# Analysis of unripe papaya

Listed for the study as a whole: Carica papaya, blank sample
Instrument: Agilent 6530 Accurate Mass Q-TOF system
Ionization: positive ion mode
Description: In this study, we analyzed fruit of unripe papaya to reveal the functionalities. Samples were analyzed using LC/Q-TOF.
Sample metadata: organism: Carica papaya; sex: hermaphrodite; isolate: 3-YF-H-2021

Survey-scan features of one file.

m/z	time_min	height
250.126	2.33	3.2e3
337.059	2.33	3.1e3
275.121	2.33	3.1e3
216.627	2.33	1.3e3
301.040	2.34	2.9e3
198.100	2.34	2.8e3
173.091	2.34	2.7e3
245.072	2.34	2.6e3
112.085	2.34	2.0e3
406.175	2.34	1.6e3
467.051	2.34	1.5e3
182.038	2.34	1.4e3
364.191	2.34	2.3e3
129.018	2.34	2.2e3
340.131	2.34	1.6e3
143.077	2.34	1.5e3
143.036	2.34	1.5e3
113.020	2.34	1.3e3
193.068	2.34	1.2e3
234.129	2.35	2.6e3
192.049	2.35	2.2e3
55.054	2.35	2.0e3
368.149	2.35	1.9e3
70.066	2.35	1.6e3
220.110	2.35	1.6e3
324.127	2.35	1.5e3
276.115	2.35	1.4e3
294.117	2.35	3.1e3
380.159	2.35	2.7e3
175.016	2.35	1.8e3
419.076	2.35	1.8e3
169.037	2.35	1.7e3
277.106	2.35	1.7e3
392.159	2.35	1.4e3
206.048	2.35	1.2e3
131.088	2.35	1.5e3
233.097	2.36	2.9e3
95.009	2.36	1.6e3
380.163	2.36	2.7e3
139.056	2.36	2.0e3
